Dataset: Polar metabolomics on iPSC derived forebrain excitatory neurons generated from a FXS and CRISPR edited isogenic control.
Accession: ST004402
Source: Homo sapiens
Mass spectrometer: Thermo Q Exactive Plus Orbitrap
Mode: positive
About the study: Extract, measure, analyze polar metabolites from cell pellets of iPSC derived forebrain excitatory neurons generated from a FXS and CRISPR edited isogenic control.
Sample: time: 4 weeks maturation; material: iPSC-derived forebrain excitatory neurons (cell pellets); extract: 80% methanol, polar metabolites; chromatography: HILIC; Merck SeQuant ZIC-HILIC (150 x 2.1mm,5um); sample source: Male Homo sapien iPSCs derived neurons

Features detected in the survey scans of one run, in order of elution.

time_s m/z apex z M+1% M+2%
294 155.081 8.9e4 - - -
294 185.128 7.4e4 - - -
294 215.139 6.7e4 - - -
294 283.165 5.6e4 - - -
294 183.113 4.5e4 - - -
294 71.061 4.1e4 - - -
295 212.103 2.2e5 - - -
295 404.218 1.5e5 - - -
295 232.118 1.3e5 - - -
295 788.614 1.1e5 - - -
295 166.072 1.1e5 - - -
295 126.092 1.0e5 - - -
295 166.064 1.0e5 - - -
295 227.103 7.7e4 - - -
295 548.296 7.6e4 - - -
295 146.060 5.4e4 - - -
295 201.160 5.2e4 - - -
295 159.076 4.4e4 - - -
295 184.133 4.2e4 - - -
297 166.096 3.0e5 - - -
297 222.116 2.8e5 - - -
297 369.112 1.1e5 - - -
297 187.108 6.1e4 - - -
297 252.123 6.0e4 - - -
298 167.083 3.6e5 - - -
298 734.569 3.6e5 - - -
298 188.068 3.1e5 - - -
298 760.585 2.9e5 1 47 -
298 207.113 2.7e5 - - -
298 184.073 2.3e5 - - -
298 193.095 2.2e5 - - -
298 421.138 2.0e5 - - -
298 102.047 1.7e5 - - -
298 252.048 1.7e5 - - -
298 148.076 1.5e5 - - -
298 119.073 1.5e5 - - -
298 280.121 1.4e5 - - -
298 77.039 1.4e5 - - -
298 212.084 1.4e5 - - -
298 518.213 1.2e5 - - -
